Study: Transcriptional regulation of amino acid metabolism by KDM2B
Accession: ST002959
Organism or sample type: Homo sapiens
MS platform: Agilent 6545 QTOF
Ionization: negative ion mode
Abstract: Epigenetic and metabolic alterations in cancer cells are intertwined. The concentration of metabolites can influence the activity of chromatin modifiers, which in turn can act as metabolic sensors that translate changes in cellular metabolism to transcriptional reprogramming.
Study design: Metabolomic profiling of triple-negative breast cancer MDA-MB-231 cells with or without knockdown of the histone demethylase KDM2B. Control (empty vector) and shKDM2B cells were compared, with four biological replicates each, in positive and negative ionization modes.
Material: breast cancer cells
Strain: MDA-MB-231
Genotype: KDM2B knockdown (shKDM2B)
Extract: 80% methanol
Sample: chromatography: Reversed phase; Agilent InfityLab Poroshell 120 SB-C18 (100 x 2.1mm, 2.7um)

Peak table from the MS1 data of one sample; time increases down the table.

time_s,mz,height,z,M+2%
71,485.667,7.3e5,-,-
71,544.625,7.3e5,-,-
71,578.563,7.1e5,-,-
71,644.575,6.9e5,1,65
71,515.644,6.9e5,-,-
71,616.553,6.9e5,-,-
71,516.610,6.7e5,-,-
71,224.819,6.6e5,-,-
71,369.749,6.5e5,-,-
71,584.619,6.4e5,-,-
71,573.603,6.3e5,-,-
71,626.583,6.2e5,-,-
71,545.623,6.1e5,-,-
71,556.597,6.1e5,-,-
71,798.417,6.1e5,-,-
71,566.628,5.8e5,-,-
71,574.569,5.8e5,-,-
71,520.604,5.7e5,-,-
71,676.509,5.5e5,-,-
71,812.395,5.4e5,-,-
71,487.663,5.3e5,-,-
71,543.627,5.0e5,-,-
71,542.629,4.9e5,-,-
71,494.652,4.6e5,-,-
71,680.503,4.6e5,-,-
71,455.689,4.5e5,-,-
71,466.704,4.4e5,-,-
71,552.612,4.4e5,-,-
71,603.581,4.2e5,-,-
71,660.546,4.1e5,-,-
71,168.856,4.1e5,-,-
71,810.396,4.1e5,-,-
71,602.585,4.1e5,-,-
71,379.743,3.6e5,-,-
71,581.592,3.6e5,-,-
71,636.521,3.6e5,-,-
71,627.536,3.6e5,-,-
71,166.859,3.6e5,-,-
71,493.654,3.5e5,-,-
71,674.510,3.5e5,-,-
